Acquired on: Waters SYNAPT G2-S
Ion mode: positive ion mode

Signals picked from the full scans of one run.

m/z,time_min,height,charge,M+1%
281.050,8.70,1.1e3,-,-
178.909,8.73,1.0e3,-,-
193.930,8.73,3.0e2,-,-
188.988,8.75,6.6e2,-,-
198.984,8.75,4.9e2,-,-
184.958,8.75,2.4e2,-,-
161.096,8.78,2.8e3,-,-
281.051,8.78,1.9e3,1,27
219.174,8.78,1.3e3,-,-
179.107,8.78,1.1e3,-,-
250.118,8.78,1.1e3,-,-
170.097,8.78,1.1e3,-,-
271.263,8.78,7.1e2,-,-
299.061,8.78,5.4e2,-,-
133.065,8.78,5.3e2,-,-
297.081,8.78,4.6e2,-,-
299.293,8.78,4.3e2,-,-
225.042,8.78,3.1e2,-,-
205.159,8.78,2.8e2,-,-
196.920,8.82,1.8e3,1,11
413.266,8.82,5.2e2,-,-
170.977,8.82,5.0e2,-,-
159.117,8.86,8.4e2,-,-
162.100,8.86,4.2e2,-,-
371.101,8.86,3.2e2,-,-
149.023,8.88,1.5e3,-,-
163.076,8.88,6.8e2,-,-
223.063,8.88,6.0e2,-,-
355.070,8.88,3.2e2,-,-
119.086,8.88,3.1e2,-,-
196.919,8.91,1.8e3,-,-
152.952,8.91,8.9e2,-,-
188.988,8.91,6.5e2,-,-
170.963,8.93,6.4e2,-,-
228.891,8.93,3.2e2,-,-
164.128,8.93,2.8e2,-,-
154.942,8.93,2.5e2,-,-
281.050,8.97,1.5e3,1,31
271.263,8.97,7.8e2,-,-
223.064,8.97,5.7e2,-,-
299.294,8.97,4.5e2,-,-
213.160,8.97,2.4e2,-,-
178.909,9.01,9.3e2,1,17
170.978,9.01,5.2e2,-,-
150.914,9.01,5.1e2,-,-
202.895,9.01,3.6e2,-,-
246.902,9.01,3.2e2,-,-
158.972,9.01,2.4e2,-,-
281.050,9.06,1.4e3,-,-
219.174,9.06,9.2e2,-,-
163.076,9.06,8.6e2,-,-
271.262,9.06,5.9e2,-,-
299.060,9.06,5.7e2,-,-
223.063,9.06,5.3e2,-,-
299.293,9.06,4.3e2,-,-
220.178,9.06,3.8e2,-,-
156.042,9.10,2.0e3,1,13
140.068,9.10,8.7e2,-,-
184.969,9.10,5.4e2,-,-
182.940,9.10,4.8e2,-,-
210.935,9.10,4.6e2,-,-
246.903,9.10,2.9e2,-,-
206.916,9.10,2.6e2,-,-
138.964,9.10,2.4e2,-,-
161.096,9.14,2.6e3,-,-
250.118,9.14,1.3e3,-,-
159.117,9.14,7.5e2,-,-
271.263,9.14,5.6e2,-,-
281.050,9.16,1.0e3,-,-
170.097,9.16,8.8e2,-,-
299.061,9.16,4.4e2,-,-
156.042,9.19,2.2e3,-,-
194.117,9.19,7.3e2,-,-
204.946,9.21,2.6e2,-,-
281.050,9.24,1.6e3,-,-
250.118,9.24,1.2e3,-,-
219.174,9.24,9.4e2,-,-
299.062,9.24,6.4e2,-,-
223.063,9.24,5.8e2,-,-
133.065,9.24,5.0e2,-,-
355.070,9.24,4.8e2,-,-
257.247,9.24,4.6e2,-,-
285.278,9.24,3.3e2,-,-
184.969,9.29,4.9e2,-,-
198.958,9.30,2.7e2,-,-
271.262,9.32,5.5e2,-,-
281.051,9.34,1.1e3,-,-
179.107,9.34,1.0e3,-,-
250.118,9.34,9.4e2,-,-
219.174,9.34,8.5e2,-,-
297.082,9.34,3.5e2,-,-
371.101,9.34,3.4e2,-,-
156.042,9.37,2.3e3,-,-
178.909,9.37,1.1e3,-,-
198.985,9.37,4.2e2,-,-
162.937,9.37,2.8e2,-,-
197.920,9.39,2.4e2,-,-
194.925,9.39,2.4e2,-,-
150.112,9.45,4.4e2,-,-
214.930,9.47,6.9e2,-,-
186.936,9.47,6.4e2,-,-
218.867,9.47,3.6e2,-,-
200.980,9.47,2.9e2,-,-
206.916,9.47,2.8e2,-,-
194.954,9.47,2.7e2,-,-
156.962,9.48,4.4e2,-,-
248.899,9.48,2.6e2,-,-
179.107,9.52,1.3e3,-,-
281.050,9.52,1.2e3,-,-
170.096,9.52,9.7e2,-,-
159.117,9.52,6.5e2,-,-
271.263,9.52,5.3e2,-,-
223.063,9.52,3.9e2,-,-
355.069,9.52,3.9e2,-,-
162.099,9.52,3.9e2,-,-
251.121,9.52,2.8e2,-,-
413.269,9.54,3.5e2,-,-
429.240,9.55,3.5e2,1,38
166.959,9.55,2.6e2,-,-
280.871,9.55,2.5e2,-,-
413.266,9.58,3.7e2,-,-
285.279,9.60,3.4e2,-,-
281.051,9.61,1.1e3,-,-
179.107,9.61,1.0e3,-,-
163.076,9.61,6.3e2,-,-
133.065,9.61,5.5e2,-,-
271.263,9.61,5.4e2,-,-
299.061,9.61,4.3e2,-,-
282.050,9.61,4.2e2,-,-
218.868,9.67,3.9e2,-,-
281.051,9.70,1.3e3,-,-
250.118,9.70,1.2e3,-,-
219.174,9.70,1.2e3,-,-
271.262,9.70,6.0e2,-,-
299.060,9.70,5.8e2,-,-
161.132,9.70,4.9e2,-,-
355.069,9.70,4.0e2,-,-
131.086,9.70,2.4e2,-,-
140.964,9.73,2.8e2,-,-
156.042,9.74,2.4e3,-,-
301.075,9.74,1.2e3,-,-
152.952,9.74,8.0e2,-,-
188.988,9.74,6.6e2,-,-
209.951,9.74,4.6e2,-,-
189.000,9.74,3.2e2,-,-
264.872,9.74,2.4e2,-,-
223.063,9.78,5.3e2,-,-
371.101,9.78,3.1e2,-,-
281.051,9.79,1.1e3,-,-
219.174,9.79,9.3e2,-,-
179.107,9.79,9.0e2,-,-
299.061,9.79,5.5e2,-,-
271.263,9.79,5.4e2,-,-
285.279,9.79,4.2e2,-,-
299.294,9.79,3.9e2,-,-
283.050,9.79,2.6e2,-,-
150.113,9.81,2.6e2,-,-
140.068,9.83,7.5e2,-,-
150.914,9.83,7.0e2,-,-
302.079,9.85,3.1e2,-,-
220.936,9.85,2.4e2,-,-
161.096,9.87,2.8e3,1,14
281.050,9.87,1.1e3,-,-
250.118,9.87,9.8e2,-,-
257.247,9.87,4.9e2,-,-
223.063,9.87,4.6e2,-,-
297.082,9.87,3.5e2,-,-
191.143,9.87,3.1e2,-,-
119.088,9.87,2.9e2,-,-
219.174,9.89,9.4e2,-,-
299.061,9.89,3.9e2,-,-
195.924,9.91,2.5e2,-,-
186.935,9.92,6.3e2,-,-
198.984,9.92,4.9e2,-,-
413.266,9.92,4.8e2,-,-
166.960,9.92,2.8e2,-,-
206.917,9.92,2.6e2,-,-
198.957,9.94,2.4e2,-,-
177.127,9.98,2.3e3,-,-
281.050,9.98,1.3e3,1,29
170.096,9.98,1.0e3,-,-
219.174,9.98,9.4e2,-,-
159.117,9.98,8.1e2,-,-
163.075,9.98,7.2e2,-,-
299.294,9.98,5.2e2,-,-
223.064,9.98,4.6e2,-,-
220.178,9.98,3.3e2,-,-
371.102,9.98,2.5e2,-,-
162.969,9.98,2.4e2,-,-
156.042,10.02,2.3e3,1,9
156.962,10.02,4.0e2,-,-
118.943,10.02,2.6e2,-,-
246.862,10.04,9.0e2,-,-
246.902,10.04,3.0e2,-,-
281.050,10.05,1.1e3,-,-
250.118,10.05,9.1e2,-,-
223.063,10.05,5.4e2,-,-
299.060,10.05,5.0e2,-,-
299.294,10.05,4.2e2,-,-
297.082,10.05,3.4e2,-,-
149.023,10.07,1.2e3,-,-
355.069,10.07,4.0e2,-,-
156.042,10.11,2.3e3,-,-
178.909,10.11,1.1e3,-,-
168.925,10.11,1.0e3,-,-
182.940,10.11,4.7e2,-,-
413.265,10.11,4.6e2,1,36
170.990,10.11,3.1e2,-,-
230.890,10.12,6.4e2,-,-
170.924,10.12,2.4e2,-,-
132.959,10.17,3.5e2,-,-
214.916,10.18,2.5e2,-,-
246.862,10.20,8.5e2,-,-
210.935,10.20,4.3e2,-,-
248.898,10.22,2.5e2,-,-
281.050,10.25,1.3e3,-,-
219.174,10.25,9.1e2,-,-
170.096,10.25,8.3e2,1,17
299.060,10.25,5.7e2,-,-
223.063,10.25,5.3e2,-,-
121.065,10.25,2.5e2,-,-
119.086,10.25,2.5e2,-,-
131.085,10.25,2.4e2,-,-
196.919,10.29,1.9e3,-,-
317.048,10.29,6.2e2,-,-
202.895,10.29,3.6e2,-,-
198.916,10.31,2.5e2,-,-
177.127,10.33,2.4e3,-,-
219.174,10.33,1.1e3,-,-
179.107,10.33,9.6e2,-,-
170.097,10.33,8.1e2,-,-
163.076,10.33,7.8e2,-,-
271.262,10.33,6.1e2,-,-
299.294,10.33,5.6e2,-,-
299.060,10.33,5.3e2,-,-
133.065,10.33,4.8e2,-,-
297.082,10.33,3.5e2,-,-
161.132,10.33,3.2e2,-,-
170.914,10.36,3.0e2,-,-
188.924,10.36,2.4e2,-,-
214.930,10.38,7.3e2,-,-
186.936,10.38,5.8e2,-,-
192.961,10.38,3.1e2,-,-
272.879,10.38,2.7e2,-,-
281.050,10.43,1.3e3,1,23
250.118,10.43,9.1e2,-,-
170.096,10.43,8.5e2,-,-
187.127,10.43,7.3e2,-,-
271.263,10.43,5.7e2,-,-
133.065,10.43,5.3e2,-,-
206.916,10.48,3.2e2,-,-
281.050,10.51,1.1e3,-,-
170.097,10.51,7.1e2,-,-
159.117,10.51,6.3e2,-,-
391.283,10.53,2.6e2,-,-
429.239,10.58,3.2e2,-,-
161.096,10.61,2.7e3,1,13
177.127,10.61,2.3e3,-,-
179.107,10.61,1.1e3,-,-
219.173,10.61,1.0e3,-,-
281.051,10.61,6.8e2,-,-
203.903,10.62,2.4e2,-,-
219.936,10.66,9.3e2,-,-
218.867,10.66,4.9e2,-,-
149.023,10.71,1.2e3,-,-
179.107,10.71,8.0e2,-,-
194.117,10.75,1.9e3,-,-
179.991,10.75,2.4e2,-,-
192.940,10.77,3.2e2,-,-
280.872,10.77,2.7e2,-,-
170.097,10.79,6.5e2,-,-
281.051,10.79,5.0e2,-,-
133.065,10.79,3.8e2,-,-
131.082,10.81,5.3e2,-,-
271.264,10.81,2.6e2,-,-
140.068,10.84,8.2e2,-,-
272.879,10.86,3.0e2,-,-
284.894,10.86,2.5e2,-,-
114.965,10.87,4.0e2,-,-
224.128,10.90,1.4e3,1,16
259.895,10.90,2.4e2,-,-
196.133,10.92,4.2e2,-,-
329.279,10.92,2.9e2,-,-
213.888,10.92,2.7e2,-,-
241.884,10.92,2.6e2,-,-
178.123,10.93,5.4e3,1,13
193.930,10.93,9.0e2,-,-
245.865,10.93,4.7e2,-,-
1000.784,10.93,2.8e2,1,81
121.966,10.95,5.8e2,-,-
1000.283,10.95,3.7e2,2,69
179.107,10.97,8.6e2,-,-
186.008,10.99,3.8e2,-,-
162.993,10.99,3.6e2,-,-
170.985,10.99,3.6e2,-,-
227.036,10.99,2.8e2,-,-
146.980,11.00,4.4e2,-,-
105.954,11.00,3.2e2,-,-
148.977,11.00,2.9e2,-,-
130.159,11.02,9.0e2,-,-
144.982,11.02,7.5e2,-,-
155.975,11.02,6.1e2,-,-
103.956,11.02,5.0e2,-,-
264.872,11.02,4.9e2,-,-
131.930,11.02,3.6e2,-,-
382.042,11.02,2.8e2,-,-
123.965,11.02,2.8e2,-,-
183.193,11.02,2.5e2,-,-
130.966,11.05,4.4e2,-,-
248.900,11.05,4.2e2,-,-
154.990,11.05,3.3e2,-,-
130.008,11.05,3.3e2,-,-
244.867,11.05,2.9e2,-,-
231.898,11.05,2.9e2,-,-
290.074,11.05,2.8e2,-,-
278.038,11.05,2.5e2,-,-
219.174,11.06,8.3e2,-,-
131.082,11.06,7.5e2,-,-
174.983,11.08,2.4e2,-,-
145.989,11.10,2.8e2,-,-
259.893,11.10,2.7e2,-,-
246.862,11.12,1.6e3,-,-
173.078,11.12,1.4e3,1,8
182.962,11.12,4.6e2,-,-
137.964,11.12,4.3e2,-,-
247.943,11.12,2.6e2,-,-
286.892,11.12,2.4e2,-,-
139.964,11.13,3.2e2,-,-
263.873,11.13,3.1e2,-,-
208.133,11.13,2.9e2,-,-
129.979,11.13,2.5e2,-,-
219.174,11.17,5.0e2,-,-
113.964,11.21,9.4e3,-,-
217.104,11.21,8.5e3,-,-
131.974,11.21,3.6e3,-,-
141.959,11.21,3.5e3,-,-
182.191,11.21,1.7e3,-,-
230.890,11.21,1.1e3,-,-
111.968,11.21,4.8e2,-,-
233.099,11.21,4.3e2,-,-
287.888,11.21,3.6e2,-,-
115.964,11.21,3.3e2,-,-
296.844,11.21,3.0e2,-,-
215.089,11.21,2.8e2,-,-
195.121,11.21,2.7e2,-,-
116.972,11.23,1.0e3,-,-
257.967,11.23,2.4e2,-,-
131.081,11.26,9.9e2,-,-
111.092,11.26,7.2e2,-,-
163.075,11.26,4.5e2,-,-
191.941,11.30,1.6e3,-,-
140.962,11.30,6.0e2,-,-
245.186,11.30,5.0e2,-,-
158.972,11.31,4.3e2,-,-
156.977,11.31,3.2e2,-,-
287.889,11.31,3.0e2,-,-
142.962,11.31,2.9e2,-,-
199.997,11.31,2.5e2,-,-
179.106,11.34,8.4e2,-,-
250.118,11.34,8.0e2,1,19
131.081,11.34,7.6e2,-,-
133.064,11.34,5.8e2,-,-
170.985,11.34,4.3e2,-,-
128.951,11.37,6.0e2,-,-
233.077,11.37,4.3e2,-,-
249.157,11.39,4.7e3,1,18
215.125,11.39,2.1e3,-,-
265.131,11.39,1.9e3,1,18
229.140,11.39,1.4e3,-,-
230.890,11.39,8.7e2,-,-
218.108,11.39,6.6e2,-,-
192.138,11.39,3.7e2,-,-
192.940,11.39,3.4e2,-,-
214.916,11.39,2.9e2,-,-
181.986,11.39,2.5e2,-,-
139.988,11.41,1.1e3,-,-
185.114,11.41,6.5e2,-,-
120.023,11.41,6.0e2,-,-
112.967,11.41,6.0e2,-,-
131.082,11.44,8.3e2,-,-
170.096,11.44,5.0e2,-,-
170.989,11.44,4.6e2,-,-
126.103,11.44,2.4e2,-,-
227.175,11.49,4.9e3,-,-
159.969,11.49,1.6e3,-,-
209.165,11.49,7.6e2,-,-
209.951,11.49,7.5e2,-,-
207.985,11.49,6.2e2,-,-
179.991,11.49,6.1e2,-,-
122.019,11.49,5.6e2,-,-
127.979,11.49,3.3e2,-,-
230.144,11.49,2.5e2,-,-
145.035,11.49,2.4e2,-,-
100.957,11.50,3.0e2,-,-
149.941,11.50,3.0e2,-,-
111.092,11.52,5.9e2,-,-
157.084,11.56,5.6e2,-,-
244.867,11.56,2.4e2,-,-
228.178,11.57,6.7e2,-,-
257.147,11.57,6.5e2,1,21
